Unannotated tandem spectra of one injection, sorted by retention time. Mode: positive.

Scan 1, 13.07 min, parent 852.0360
108.053/3.71, 223.064/3.34, 233.119/5.19, 249.107/3.90, 371.099/3.52, 488.335/3.34, 629.407/6.49, 694.279/5.57, 808.512/3.34, 809.000/3.71, 817.552/3.90, 824.544/3.71, 852.034/100.00

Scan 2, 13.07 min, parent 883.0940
147.080/5.15, 157.104/6.86, 247.175/9.44, 390.177/5.72, 393.869/5.72, 433.104/9.44, 442.284/5.43, 449.160/8.58, 463.192/6.57, 472.881/6.00, 545.112/6.29, 571.273/5.72, 697.449/8.00, 699.455/6.57, 826.650/6.29, 840.109/7.15, 846.703/5.72, 864.060/6.86, 865.627/5.15, 883.102/100.00

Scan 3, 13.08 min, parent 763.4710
227.202/2.95, 251.182/6.89, 255.233/4.10, 282.202/3.28, 313.308/3.12, 327.161/3.12, 330.026/4.43, 351.214/3.28, 392.251/3.61, 414.128/5.09, 422.167/5.58, 478.441/3.45, 493.230/3.94, 533.340/2.95, 584.970/12.63, 601.049/3.28, 617.283/3.28, 646.477/4.43, 671.254/3.28, 679.392/2.95, 689.487/3.61, 720.953/3.12, 728.550/3.61, 729.499/3.28, 735.540/5.91, 740.950/4.60, 763.482/100.00

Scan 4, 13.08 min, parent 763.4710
125.089/3.19, 133.083/2.87, 200.134/2.87, 227.205/3.67, 256.239/4.30, 259.247/3.03, 283.267/3.19, 389.253/3.03, 392.402/6.85, 426.888/2.87, 434.230/2.87, 523.467/3.35, 541.235/4.46, 585.991/3.67, 597.948/4.94, 623.440/3.99, 645.584/3.35, 700.418/4.30, 721.975/3.35, 727.522/3.51, 763.480/100.00

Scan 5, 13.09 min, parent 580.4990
162.089/29.22, 175.028/33.83, 183.208/30.77, 193.121/29.22, 204.159/29.22, 261.076/100.00, 283.167/30.77, 288.709/79.99, 294.763/33.83, 309.213/27.69, 348.270/35.37, 359.085/41.53, 429.137/36.93, 441.163/33.83, 463.198/36.93, 474.990/27.69, 479.060/27.69, 494.783/35.37, 535.472/43.06, 539.336/39.99, 540.373/30.77, 540.418/43.06, 552.281/29.22, 553.310/29.22

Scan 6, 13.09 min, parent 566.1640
101.114/50.00, 124.079/50.00, 140.069/39.60, 207.033/41.68, 254.208/50.00, 257.218/47.92, 311.320/37.49, 326.266/43.76, 356.307/60.43, 362.919/39.60, 364.172/58.35, 423.169/50.00, 442.819/85.41, 443.799/100.00, 525.448/45.84, 525.955/89.57, 540.965/45.84

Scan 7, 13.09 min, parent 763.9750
115.080/4.54, 241.216/3.59, 253.236/6.43, 274.876/5.67, 287.996/3.78, 305.146/3.78, 346.199/3.78, 392.301/3.97, 457.299/4.73, 475.247/4.73, 513.760/3.41, 522.997/5.30, 526.267/3.41, 538.496/6.81, 540.439/3.41, 541.116/3.97, 557.025/3.78, 566.311/3.41, 588.124/4.92, 596.301/3.41, 605.353/4.92, 633.836/3.41, 706.458/3.59, 763.978/100.00

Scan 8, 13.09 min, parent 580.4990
106.068/29.86, 131.082/31.35, 161.056/44.80, 200.201/26.87, 233.172/34.32, 245.117/100.00, 253.128/40.30, 254.831/37.33, 327.135/29.86, 327.144/49.69, 335.177/31.35, 402.331/43.28, 493.256/37.33, 523.350/31.35, 539.394/62.70, 545.315/31.35, 553.326/44.80, 554.332/59.73, 557.707/26.87

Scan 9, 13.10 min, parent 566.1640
119.088/48.98, 183.004/42.85, 252.188/55.11, 258.150/48.98, 273.100/57.15, 279.155/42.85, 283.086/44.89, 284.262/61.23, 336.099/38.77, 371.292/100.00, 383.222/38.77, 387.250/46.94, 443.247/36.72, 452.167/87.75, 470.118/46.94, 479.284/81.62, 484.419/40.81, 507.962/40.81, 526.304/36.72, 548.346/42.85, 548.859/87.75

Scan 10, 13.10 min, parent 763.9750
113.113/8.78, 131.043/14.54, 171.142/10.78, 214.146/5.01, 259.240/6.77, 285.248/4.51, 323.219/5.01, 441.187/5.01, 457.192/5.26, 486.232/5.26, 514.301/4.51, 529.656/5.26, 537.494/5.26, 664.091/5.01, 670.391/5.01, 723.003/5.01, 724.505/4.51, 735.488/6.02, 736.431/5.01, 763.976/100.00

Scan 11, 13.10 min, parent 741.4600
195.003/6.31, 227.148/7.01, 408.761/6.31, 440.268/9.12, 463.275/7.36, 489.362/13.66, 514.948/6.31, 622.642/6.66, 635.420/7.01, 695.790/8.06, 699.973/10.87, 706.467/6.31, 721.756/14.73, 741.457/100.00

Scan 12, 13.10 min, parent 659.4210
89.058/3.65, 101.060/13.73, 151.072/4.86, 178.104/4.17, 185.134/3.82, 186.124/4.00, 217.146/4.00, 297.258/3.30, 343.048/4.34, 381.332/3.82, 420.201/3.30, 487.329/3.48, 492.311/5.21, 537.889/3.30, 540.369/3.13, 586.404/3.13, 615.362/3.65, 659.428/100.00

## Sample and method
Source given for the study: cover crops
Preparation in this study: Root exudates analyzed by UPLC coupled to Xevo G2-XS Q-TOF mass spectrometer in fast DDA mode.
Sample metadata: material: root exudate
Project: CoverCrop RootExudates LCMS/MS DDA
Keywords: cover crops
MassIVE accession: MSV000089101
